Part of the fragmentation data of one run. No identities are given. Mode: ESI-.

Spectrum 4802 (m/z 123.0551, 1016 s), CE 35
MZ 58.029 | h 117; MZ 60.992 | h 51; MZ 64.018 | h 118; MZ 65.013 | h 163; MZ 81.045 | h 896; MZ 82.029 | h 225; MZ 95.013 | h 49; MZ 95.060 | h 68; MZ 96.044 | h 59; MZ 123.055 | h 999.

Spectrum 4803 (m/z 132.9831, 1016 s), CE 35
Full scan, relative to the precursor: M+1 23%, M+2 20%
MZ 65.013 | h 20; MZ 74.992 | h 90; MZ 91.029 | h 16; MZ 92.032 | h 5; MZ 93.000 | h 36; MZ 105.044 | h 5; MZ 106.040 | h 14; MZ 132.983 | h 999.

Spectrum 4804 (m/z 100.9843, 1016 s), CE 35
MZ 56.995 | h 639; MZ 57.942 | h 136; MZ 58.029 | h 544; MZ 60.992 | h 346; MZ 74.992 | h 999; MZ 78.966 | h 179; MZ 78.991 | h 166; MZ 79.107 | h 150; MZ 93.983 | h 161.

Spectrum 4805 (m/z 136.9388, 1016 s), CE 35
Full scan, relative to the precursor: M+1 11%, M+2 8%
MZ 57.046 | h 6; MZ 67.029 | h 7; MZ 78.883 | h 5; MZ 78.958 | h 74; MZ 82.054 | h 5; MZ 93.033 | h 11; MZ 95.024 | h 6; MZ 111.912 | h 5; MZ 120.990 | h 6; MZ 136.939 | h 999.

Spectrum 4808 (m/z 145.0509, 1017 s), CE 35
MZ 65.013 | h 55; MZ 77.013 | h 71; MZ 100.925 | h 73; MZ 118.040 | h 999; MZ 145.051 | h 400.

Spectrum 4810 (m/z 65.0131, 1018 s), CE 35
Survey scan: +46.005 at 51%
MZ 64.005 | h 27; MZ 64.969 | h 8; MZ 65.013 | h 999.

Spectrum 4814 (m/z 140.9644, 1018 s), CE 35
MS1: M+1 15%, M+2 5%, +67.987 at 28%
MZ 63.961 | h 76; MZ 74.993 | h 999.

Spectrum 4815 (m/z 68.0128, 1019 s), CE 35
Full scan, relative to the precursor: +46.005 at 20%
MZ 50.002 | h 367; MZ 65.997 | h 29; MZ 68.013 | h 999.

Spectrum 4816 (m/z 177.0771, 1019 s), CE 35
MZ 76.990 | h 86; MZ 82.040 | h 105; MZ 106.040 | h 61; MZ 135.055 | h 53; MZ 136.050 | h 56; MZ 136.939 | h 999; MZ 136.978 | h 54; MZ 150.066 | h 139; MZ 150.958 | h 143; MZ 177.077 | h 160.

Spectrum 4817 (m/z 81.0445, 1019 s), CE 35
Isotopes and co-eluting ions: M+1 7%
MZ 64.018 | h 61; MZ 65.013 | h 155; MZ 81.045 | h 999.

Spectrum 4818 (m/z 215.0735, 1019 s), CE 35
MZ 65.957 | h 109; MZ 66.965 | h 207; MZ 93.053 | h 37; MZ 144.000 | h 41; MZ 144.008 | h 54; MZ 147.100 | h 79; MZ 148.961 | h 207; MZ 149.115 | h 123; MZ 174.940 | h 55; MZ 215.073 | h 999.

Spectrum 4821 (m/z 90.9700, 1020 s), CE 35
MZ 50.002 | h 29; MZ 59.966 | h 10; MZ 68.010 | h 7; MZ 74.989 | h 102; MZ 83.028 | h 7; MZ 89.075 | h 7; MZ 90.970 | h 999.

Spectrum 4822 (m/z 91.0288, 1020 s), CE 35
MZ 50.002 | h 270; MZ 59.966 | h 42; MZ 64.018 | h 37; MZ 65.013 | h 34; MZ 72.919 | h 21; MZ 74.989 | h 357; MZ 91.029 | h 999.

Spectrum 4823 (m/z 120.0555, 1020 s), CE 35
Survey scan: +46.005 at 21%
MZ 61.987 | h 16; MZ 65.013 | h 36; MZ 79.029 | h 36; MZ 93.033 | h 12; MZ 94.992 | h 25; MZ 105.032 | h 19; MZ 108.022 | h 9; MZ 120.055 | h 999.

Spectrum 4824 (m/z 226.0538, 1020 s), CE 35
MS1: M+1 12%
MZ 57.033 | h 966; MZ 74.993 | h 59; MZ 92.049 | h 114; MZ 141.000 | h 268; MZ 156.012 | h 999; MZ 226.054 | h 591.

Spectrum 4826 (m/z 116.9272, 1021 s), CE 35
MZ 73.028 | h 37; MZ 90.009 | h 24; MZ 99.925 | h 199; MZ 116.927 | h 999.

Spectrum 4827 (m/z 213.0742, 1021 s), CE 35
MZ 63.961 | h 100; MZ 64.969 | h 204; MZ 92.049 | h 30; MZ 93.053 | h 36; MZ 136.043 | h 24; MZ 141.001 | h 34; MZ 142.004 | h 45; MZ 147.100 | h 74; MZ 149.116 | h 115; MZ 213.078 | h 999.

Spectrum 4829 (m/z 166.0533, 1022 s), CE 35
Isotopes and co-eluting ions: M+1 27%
MZ 74.992 | h 27; MZ 79.956 | h 447; MZ 80.964 | h 24; MZ 82.040 | h 28; MZ 122.031 | h 28; MZ 124.050 | h 45; MZ 166.053 | h 999.

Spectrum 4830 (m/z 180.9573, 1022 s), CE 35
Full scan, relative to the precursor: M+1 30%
MZ 74.993 | h 999; MZ 140.964 | h 430; MZ 158.975 | h 142; MZ 180.957 | h 40.

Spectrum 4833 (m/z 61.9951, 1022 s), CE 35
MZ 61.987 | h 999; MZ 61.995 | h 343.

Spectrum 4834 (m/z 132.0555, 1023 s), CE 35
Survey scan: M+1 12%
MZ 50.002 | h 48; MZ 64.018 | h 72; MZ 65.013 | h 187; MZ 67.029 | h 698; MZ 74.993 | h 141; MZ 81.045 | h 174; MZ 91.029 | h 999; MZ 105.045 | h 329; MZ 132.056 | h 805.

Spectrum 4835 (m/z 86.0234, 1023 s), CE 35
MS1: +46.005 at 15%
MZ 60.540 | h 77; MZ 62.228 | h 90; MZ 72.392 | h 83; MZ 72.423 | h 91; MZ 75.513 | h 75; MZ 75.536 | h 76; MZ 79.152 | h 103; MZ 86.023 | h 999.

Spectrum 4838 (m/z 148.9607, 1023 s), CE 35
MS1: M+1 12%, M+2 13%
MZ 74.993 | h 554; MZ 106.040 | h 24; MZ 148.961 | h 999.

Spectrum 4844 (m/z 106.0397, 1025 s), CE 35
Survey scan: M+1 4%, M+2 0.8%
MZ 64.018 | h 124; MZ 65.013 | h 152; MZ 106.040 | h 999.

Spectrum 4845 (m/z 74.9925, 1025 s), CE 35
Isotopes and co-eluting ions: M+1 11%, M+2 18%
MZ 74.993 | h 999.

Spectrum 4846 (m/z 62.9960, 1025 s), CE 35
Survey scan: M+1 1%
MZ 60.992 | h 5; MZ 62.996 | h 999.

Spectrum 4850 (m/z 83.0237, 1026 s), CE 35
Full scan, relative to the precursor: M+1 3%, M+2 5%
MZ 65.013 | h 13; MZ 83.024 | h 999.

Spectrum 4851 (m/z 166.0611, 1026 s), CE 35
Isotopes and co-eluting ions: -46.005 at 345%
MZ 79.956 | h 999; MZ 80.964 | h 104; MZ 81.044 | h 57; MZ 82.040 | h 75; MZ 97.040 | h 57; MZ 109.040 | h 43; MZ 124.050 | h 122; MZ 139.050 | h 51.

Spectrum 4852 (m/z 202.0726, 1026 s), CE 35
MZ 65.013 | h 519; MZ 74.993 | h 549; MZ 76.990 | h 428; MZ 106.040 | h 443; MZ 132.055 | h 324; MZ 133.040 | h 327; MZ 135.982 | h 365; MZ 160.051 | h 489; MZ 175.062 | h 999; MZ 202.072 | h 743.

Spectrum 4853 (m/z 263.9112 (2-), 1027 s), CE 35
MZ 215.937 | h 518; MZ 224.942 | h 926; MZ 225.443 | h 367; MZ 237.932 | h 999; MZ 250.412 | h 364; MZ 250.909 | h 695; MZ 250.923 | h 876; MZ 251.422 | h 404; MZ 259.926 | h 579; MZ 263.911 | h 312.

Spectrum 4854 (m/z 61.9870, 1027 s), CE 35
MZ 60.992 | h 6; MZ 61.987 | h 999; MZ 61.995 | h 344.

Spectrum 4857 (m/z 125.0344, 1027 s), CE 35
MZ 58.923 | h 188; MZ 58.951 | h 186; MZ 61.022 | h 198; MZ 65.997 | h 350; MZ 67.029 | h 477; MZ 68.013 | h 260; MZ 121.150 | h 238; MZ 125.034 | h 999.

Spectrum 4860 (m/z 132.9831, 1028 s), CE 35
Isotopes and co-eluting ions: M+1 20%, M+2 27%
MZ 65.013 | h 19; MZ 67.029 | h 6; MZ 74.993 | h 85; MZ 82.040 | h 5; MZ 91.029 | h 29; MZ 92.024 | h 6; MZ 92.032 | h 8; MZ 93.000 | h 30; MZ 106.040 | h 16; MZ 132.983 | h 999.

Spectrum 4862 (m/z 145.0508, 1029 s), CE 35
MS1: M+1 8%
MZ 64.018 | h 86; MZ 65.013 | h 65; MZ 77.013 | h 119; MZ 100.925 | h 112; MZ 104.024 | h 48; MZ 118.040 | h 999; MZ 145.051 | h 524.

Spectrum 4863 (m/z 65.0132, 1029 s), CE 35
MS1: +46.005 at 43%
MZ 64.005 | h 23; MZ 65.013 | h 999.

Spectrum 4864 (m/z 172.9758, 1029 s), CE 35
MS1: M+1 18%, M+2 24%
MZ 65.013 | h 51; MZ 74.993 | h 494; MZ 90.970 | h 166; MZ 119.024 | h 46; MZ 132.056 | h 109; MZ 132.983 | h 991; MZ 146.035 | h 70; MZ 154.947 | h 87; MZ 154.959 | h 116; MZ 172.976 | h 999.

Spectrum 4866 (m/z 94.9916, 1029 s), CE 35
MZ 76.969 | h 999; MZ 94.992 | h 220.

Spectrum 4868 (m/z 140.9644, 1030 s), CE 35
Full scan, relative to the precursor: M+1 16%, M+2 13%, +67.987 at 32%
MZ 63.961 | h 42; MZ 74.993 | h 999.

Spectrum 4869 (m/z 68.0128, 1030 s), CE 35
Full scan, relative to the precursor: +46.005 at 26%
MZ 50.002 | h 389; MZ 65.997 | h 32; MZ 68.013 | h 999.

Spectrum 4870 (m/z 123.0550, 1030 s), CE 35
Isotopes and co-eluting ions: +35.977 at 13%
MZ 58.029 | h 152; MZ 64.018 | h 92; MZ 65.013 | h 165; MZ 79.095 | h 58; MZ 81.045 | h 863; MZ 82.029 | h 242; MZ 82.040 | h 58; MZ 95.060 | h 68; MZ 96.044 | h 85; MZ 123.055 | h 999.

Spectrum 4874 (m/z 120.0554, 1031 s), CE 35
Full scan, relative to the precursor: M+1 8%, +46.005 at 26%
MZ 61.987 | h 17; MZ 65.013 | h 39; MZ 68.944 | h 11; MZ 69.905 | h 10; MZ 72.015 | h 9; MZ 79.029 | h 29; MZ 79.091 | h 10; MZ 93.008 | h 16; MZ 94.992 | h 31; MZ 120.056 | h 999.

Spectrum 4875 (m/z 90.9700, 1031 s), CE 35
MZ 50.002 | h 42; MZ 59.966 | h 9; MZ 63.920 | h 8; MZ 74.990 | h 104; MZ 90.970 | h 999.

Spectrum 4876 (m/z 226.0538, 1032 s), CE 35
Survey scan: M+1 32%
MZ 57.033 | h 865; MZ 74.993 | h 40; MZ 92.049 | h 108; MZ 141.000 | h 263; MZ 156.011 | h 999; MZ 226.054 | h 562.

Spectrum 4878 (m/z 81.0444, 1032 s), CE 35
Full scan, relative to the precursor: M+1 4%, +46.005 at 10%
MZ 54.042 | h 8; MZ 63.889 | h 9; MZ 64.018 | h 56; MZ 64.907 | h 8; MZ 65.013 | h 177; MZ 81.045 | h 999.

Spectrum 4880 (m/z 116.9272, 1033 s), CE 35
MZ 57.033 | h 13; MZ 73.028 | h 54; MZ 76.990 | h 13; MZ 90.008 | h 55; MZ 99.924 | h 201; MZ 116.927 | h 999.

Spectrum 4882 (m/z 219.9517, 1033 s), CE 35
MZ 74.993 | h 999; MZ 125.165 | h 146; MZ 158.160 | h 162; MZ 202.953 | h 152; MZ 205.123 | h 318; MZ 207.949 | h 162; MZ 215.941 | h 136.

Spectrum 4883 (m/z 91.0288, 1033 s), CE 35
MZ 50.002 | h 183; MZ 55.935 | h 29; MZ 59.966 | h 64; MZ 64.018 | h 52; MZ 74.989 | h 483; MZ 75.033 | h 36; MZ 80.107 | h 37; MZ 91.029 | h 999.

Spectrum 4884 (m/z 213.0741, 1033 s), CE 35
MZ 63.961 | h 102; MZ 64.969 | h 218; MZ 92.049 | h 28; MZ 93.053 | h 37; MZ 136.043 | h 28; MZ 141.000 | h 38; MZ 142.004 | h 46; MZ 147.100 | h 77; MZ 149.115 | h 122; MZ 213.078 | h 999.

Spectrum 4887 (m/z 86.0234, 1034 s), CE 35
MZ 51.226 | h 78; MZ 54.857 | h 82; MZ 63.766 | h 85; MZ 66.386 | h 87; MZ 67.877 | h 77; MZ 72.286 | h 85; MZ 72.354 | h 121; MZ 72.390 | h 85; MZ 75.626 | h 85; MZ 86.023 | h 999.

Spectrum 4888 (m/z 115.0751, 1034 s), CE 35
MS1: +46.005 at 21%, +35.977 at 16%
MZ 58.028 | h 43; MZ 59.013 | h 76; MZ 65.013 | h 47; MZ 71.013 | h 88; MZ 71.049 | h 168; MZ 73.039 | h 213; MZ 74.993 | h 464; MZ 89.013 | h 54; MZ 97.930 | h 86; MZ 115.075 | h 999.

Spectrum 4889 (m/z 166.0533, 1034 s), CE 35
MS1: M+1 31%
MZ 74.992 | h 38; MZ 79.956 | h 481; MZ 80.964 | h 25; MZ 81.044 | h 26; MZ 82.040 | h 27; MZ 97.039 | h 28; MZ 124.050 | h 20; MZ 166.053 | h 999.

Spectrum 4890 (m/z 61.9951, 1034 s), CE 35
MZ 60.992 | h 6; MZ 61.987 | h 999; MZ 61.995 | h 352.

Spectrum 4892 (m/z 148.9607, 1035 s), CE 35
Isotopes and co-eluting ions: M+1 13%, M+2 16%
MZ 74.993 | h 580; MZ 148.961 | h 999.

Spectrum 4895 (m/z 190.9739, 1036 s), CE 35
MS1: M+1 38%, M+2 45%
MZ 74.992 | h 8; MZ 76.990 | h 6; MZ 90.970 | h 31; MZ 108.055 | h 7; MZ 111.007 | h 6; MZ 132.983 | h 14; MZ 150.958 | h 28; MZ 164.938 | h 71; MZ 172.964 | h 6; MZ 190.974 | h 999.

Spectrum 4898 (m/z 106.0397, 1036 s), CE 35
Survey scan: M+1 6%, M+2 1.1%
MZ 64.018 | h 108; MZ 65.013 | h 157; MZ 79.029 | h 9; MZ 106.040 | h 999.

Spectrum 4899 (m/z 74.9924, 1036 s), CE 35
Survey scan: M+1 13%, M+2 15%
MZ 74.993 | h 999.

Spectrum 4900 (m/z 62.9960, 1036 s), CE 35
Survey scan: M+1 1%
MZ 60.992 | h 6; MZ 62.996 | h 999.

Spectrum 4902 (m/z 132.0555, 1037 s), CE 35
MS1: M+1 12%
MZ 58.029 | h 56; MZ 64.018 | h 65; MZ 65.013 | h 157; MZ 67.029 | h 697; MZ 74.993 | h 129; MZ 77.013 | h 58; MZ 81.045 | h 196; MZ 91.029 | h 999; MZ 105.045 | h 301; MZ 132.056 | h 879.

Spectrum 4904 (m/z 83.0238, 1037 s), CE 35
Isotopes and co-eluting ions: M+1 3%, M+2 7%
MZ 56.000 | h 5; MZ 65.013 | h 21; MZ 83.024 | h 999.

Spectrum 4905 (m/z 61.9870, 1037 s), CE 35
MZ 60.992 | h 7; MZ 61.987 | h 999; MZ 61.995 | h 357.

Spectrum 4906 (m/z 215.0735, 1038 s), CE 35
MZ 65.957 | h 115; MZ 66.965 | h 210; MZ 144.000 | h 41; MZ 144.008 | h 48; MZ 147.100 | h 78; MZ 148.961 | h 237; MZ 149.115 | h 133; MZ 174.940 | h 63; MZ 192.951 | h 42; MZ 215.073 | h 999.

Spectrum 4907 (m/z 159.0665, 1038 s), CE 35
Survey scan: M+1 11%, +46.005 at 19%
MZ 65.013 | h 428; MZ 74.993 | h 855; MZ 76.990 | h 150; MZ 78.918 | h 999; MZ 93.053 | h 156; MZ 106.040 | h 723; MZ 118.040 | h 225; MZ 119.048 | h 146; MZ 132.056 | h 399; MZ 159.067 | h 500.

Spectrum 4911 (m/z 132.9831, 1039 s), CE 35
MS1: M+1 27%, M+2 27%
MZ 65.013 | h 16; MZ 74.990 | h 12; MZ 74.992 | h 90; MZ 82.040 | h 5; MZ 91.029 | h 19; MZ 92.032 | h 5; MZ 93.000 | h 36; MZ 106.040 | h 17; MZ 132.983 | h 999.

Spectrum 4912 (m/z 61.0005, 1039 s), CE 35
MZ 60.992 | h 999.

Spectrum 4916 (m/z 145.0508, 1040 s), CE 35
MZ 65.013 | h 58; MZ 77.013 | h 92; MZ 100.925 | h 46; MZ 101.059 | h 70; MZ 118.040 | h 999; MZ 145.051 | h 414.

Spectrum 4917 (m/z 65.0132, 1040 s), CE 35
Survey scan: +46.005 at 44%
MZ 64.005 | h 26; MZ 64.969 | h 7; MZ 65.013 | h 999.

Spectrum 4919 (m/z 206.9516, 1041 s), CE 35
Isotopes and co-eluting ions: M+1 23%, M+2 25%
MZ 74.993 | h 15; MZ 132.983 | h 69; MZ 148.961 | h 6; MZ 188.941 | h 7; MZ 206.952 | h 999.

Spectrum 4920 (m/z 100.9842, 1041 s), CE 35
MZ 54.988 | h 110; MZ 56.995 | h 406; MZ 58.029 | h 485; MZ 60.992 | h 280; MZ 71.988 | h 106; MZ 74.993 | h 999.

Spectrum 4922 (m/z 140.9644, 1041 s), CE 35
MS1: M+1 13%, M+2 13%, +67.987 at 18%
MZ 63.961 | h 48; MZ 74.993 | h 999.

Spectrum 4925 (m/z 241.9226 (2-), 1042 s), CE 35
MZ 74.993 | h 851; MZ 202.953 | h 270; MZ 215.943 | h 445; MZ 216.443 | h 206; MZ 221.696 | h 259; MZ 228.933 | h 999; MZ 228.945 | h 160; MZ 229.433 | h 281; MZ 241.923 | h 793; MZ 356.893 | h 185.

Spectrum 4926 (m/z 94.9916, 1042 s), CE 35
MZ 76.969 | h 999; MZ 94.992 | h 240.

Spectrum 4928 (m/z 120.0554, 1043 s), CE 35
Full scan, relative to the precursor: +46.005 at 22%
MZ 52.915 | h 11; MZ 61.987 | h 16; MZ 65.013 | h 41; MZ 65.997 | h 15; MZ 76.072 | h 13; MZ 79.029 | h 33; MZ 93.008 | h 19; MZ 94.992 | h 50; MZ 105.032 | h 14; MZ 120.056 | h 999.

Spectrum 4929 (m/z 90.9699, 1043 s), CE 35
MZ 50.002 | h 9; MZ 58.071 | h 6; MZ 58.905 | h 7; MZ 59.966 | h 8; MZ 74.990 | h 105; MZ 90.970 | h 999.

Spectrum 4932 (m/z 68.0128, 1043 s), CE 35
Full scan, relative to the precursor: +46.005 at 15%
MZ 50.002 | h 343; MZ 65.997 | h 29; MZ 68.013 | h 999.

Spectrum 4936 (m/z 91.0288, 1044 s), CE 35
MZ 50.002 | h 294; MZ 59.966 | h 75; MZ 74.989 | h 621; MZ 91.029 | h 999.

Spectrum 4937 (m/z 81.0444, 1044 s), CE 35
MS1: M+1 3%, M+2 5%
MZ 50.906 | h 10; MZ 64.018 | h 46; MZ 65.013 | h 198; MZ 74.904 | h 8; MZ 78.958 | h 9; MZ 81.045 | h 999.

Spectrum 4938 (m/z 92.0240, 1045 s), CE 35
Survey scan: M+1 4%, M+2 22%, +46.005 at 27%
MZ 50.002 | h 63; MZ 65.013 | h 999; MZ 92.024 | h 666.

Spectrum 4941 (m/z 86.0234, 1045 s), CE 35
MZ 52.349 | h 56; MZ 54.595 | h 60; MZ 66.508 | h 56; MZ 69.373 | h 70; MZ 69.386 | h 61; MZ 71.483 | h 66; MZ 75.693 | h 60; MZ 76.114 | h 62; MZ 76.317 | h 59; MZ 86.023 | h 999.

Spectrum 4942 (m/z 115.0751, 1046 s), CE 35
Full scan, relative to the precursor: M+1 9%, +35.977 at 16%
MZ 54.910 | h 38; MZ 71.013 | h 49; MZ 71.049 | h 148; MZ 73.039 | h 179; MZ 74.993 | h 392; MZ 79.083 | h 36; MZ 86.888 | h 38; MZ 115.075 | h 999.

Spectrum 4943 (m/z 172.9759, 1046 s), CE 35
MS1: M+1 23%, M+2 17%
MZ 65.013 | h 58; MZ 74.992 | h 527; MZ 90.970 | h 175; MZ 132.055 | h 79; MZ 132.983 | h 999; MZ 146.035 | h 74; MZ 154.946 | h 88; MZ 154.959 | h 129; MZ 172.976 | h 889.

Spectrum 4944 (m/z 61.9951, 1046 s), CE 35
MZ 60.992 | h 6; MZ 61.987 | h 999; MZ 61.995 | h 366.

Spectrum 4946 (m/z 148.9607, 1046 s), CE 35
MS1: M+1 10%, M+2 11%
MZ 74.993 | h 556; MZ 148.961 | h 999.

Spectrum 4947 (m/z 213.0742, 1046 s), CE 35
MZ 63.961 | h 97; MZ 64.969 | h 206; MZ 92.049 | h 29; MZ 93.053 | h 28; MZ 136.043 | h 25; MZ 141.000 | h 35; MZ 142.004 | h 47; MZ 147.100 | h 75; MZ 149.115 | h 123; MZ 213.078 | h 999.

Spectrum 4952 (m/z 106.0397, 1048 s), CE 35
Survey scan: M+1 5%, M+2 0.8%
MZ 64.018 | h 107; MZ 65.013 | h 150; MZ 79.029 | h 8; MZ 106.040 | h 999.

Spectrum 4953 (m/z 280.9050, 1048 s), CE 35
MZ 172.976 | h 220; MZ 188.954 | h 312; MZ 214.933 | h 999; MZ 218.896 | h 224; MZ 232.944 | h 299; MZ 241.918 | h 160; MZ 254.907 | h 154; MZ 254.927 | h 379; MZ 258.923 | h 466; MZ 280.905 | h 913.

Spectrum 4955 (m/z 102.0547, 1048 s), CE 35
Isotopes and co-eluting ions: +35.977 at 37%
MZ 65.896 | h 86; MZ 73.028 | h 607; MZ 74.993 | h 101; MZ 75.993 | h 161; MZ 100.039 | h 95; MZ 102.055 | h 999.

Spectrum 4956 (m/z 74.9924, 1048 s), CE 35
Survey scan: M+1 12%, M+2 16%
MZ 74.993 | h 999.

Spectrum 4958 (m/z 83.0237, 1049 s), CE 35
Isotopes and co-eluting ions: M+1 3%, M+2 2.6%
MZ 65.013 | h 16; MZ 69.960 | h 5; MZ 73.057 | h 8; MZ 83.024 | h 999.

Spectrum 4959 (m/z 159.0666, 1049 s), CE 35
MZ 65.013 | h 460; MZ 74.993 | h 789; MZ 76.990 | h 168; MZ 78.918 | h 999; MZ 93.053 | h 142; MZ 106.040 | h 721; MZ 118.040 | h 275; MZ 119.048 | h 163; MZ 132.056 | h 546; MZ 159.067 | h 473.

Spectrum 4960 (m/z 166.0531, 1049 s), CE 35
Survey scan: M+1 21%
MZ 74.993 | h 21; MZ 79.956 | h 456; MZ 80.964 | h 39; MZ 81.045 | h 26; MZ 82.040 | h 23; MZ 97.039 | h 41; MZ 123.056 | h 19; MZ 124.051 | h 51; MZ 166.054 | h 999.

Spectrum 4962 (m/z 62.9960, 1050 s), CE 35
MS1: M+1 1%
MZ 62.996 | h 999.

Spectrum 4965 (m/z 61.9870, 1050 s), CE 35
MZ 60.992 | h 6; MZ 61.987 | h 999; MZ 61.995 | h 370.

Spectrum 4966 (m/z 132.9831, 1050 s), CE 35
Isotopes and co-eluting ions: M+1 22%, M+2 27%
MZ 65.013 | h 19; MZ 67.029 | h 6; MZ 74.992 | h 85; MZ 82.040 | h 7; MZ 91.029 | h 17; MZ 93.000 | h 38; MZ 106.040 | h 16; MZ 132.983 | h 999.

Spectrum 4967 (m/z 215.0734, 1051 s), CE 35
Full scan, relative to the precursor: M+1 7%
MZ 65.957 | h 112; MZ 66.965 | h 213; MZ 93.053 | h 42; MZ 144.000 | h 50; MZ 144.008 | h 39; MZ 147.100 | h 82; MZ 148.961 | h 226; MZ 149.115 | h 125; MZ 174.940 | h 54; MZ 215.074 | h 999.

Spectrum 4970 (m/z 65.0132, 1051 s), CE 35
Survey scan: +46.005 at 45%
MZ 64.005 | h 23; MZ 64.969 | h 13; MZ 65.013 | h 999.

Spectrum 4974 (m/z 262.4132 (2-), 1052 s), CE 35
MZ 74.993 | h 636; MZ 236.920 | h 637; MZ 245.440 | h 430; MZ 249.911 | h 950; MZ 257.928 | h 608; MZ 258.429 | h 999; MZ 258.928 | h 990; MZ 262.413 | h 908; MZ 270.919 | h 483; MZ 271.418 | h 659.

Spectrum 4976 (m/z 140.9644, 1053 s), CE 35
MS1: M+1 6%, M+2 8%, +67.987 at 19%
MZ 63.961 | h 51; MZ 74.993 | h 999.

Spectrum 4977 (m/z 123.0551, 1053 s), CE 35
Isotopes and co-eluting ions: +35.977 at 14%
MZ 58.029 | h 188; MZ 60.992 | h 62; MZ 64.018 | h 63; MZ 65.013 | h 137; MZ 66.034 | h 68; MZ 81.045 | h 943; MZ 82.026 | h 57; MZ 82.028 | h 320; MZ 95.024 | h 60; MZ 123.055 | h 999.

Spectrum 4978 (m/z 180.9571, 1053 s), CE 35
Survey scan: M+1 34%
MZ 74.993 | h 999; MZ 140.965 | h 449; MZ 158.975 | h 171.

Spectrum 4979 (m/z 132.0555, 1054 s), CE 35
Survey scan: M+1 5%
MZ 50.002 | h 58; MZ 64.018 | h 84; MZ 65.013 | h 178; MZ 67.029 | h 778; MZ 74.993 | h 250; MZ 81.045 | h 251; MZ 91.029 | h 999; MZ 93.000 | h 44; MZ 105.045 | h 339; MZ 132.056 | h 953.

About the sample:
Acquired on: Q Exactive
Preparation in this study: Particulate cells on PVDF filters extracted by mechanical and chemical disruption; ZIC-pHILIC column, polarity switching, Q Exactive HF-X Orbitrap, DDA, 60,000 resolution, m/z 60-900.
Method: HILIC negative mode DDA
Run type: pooled QC
Sample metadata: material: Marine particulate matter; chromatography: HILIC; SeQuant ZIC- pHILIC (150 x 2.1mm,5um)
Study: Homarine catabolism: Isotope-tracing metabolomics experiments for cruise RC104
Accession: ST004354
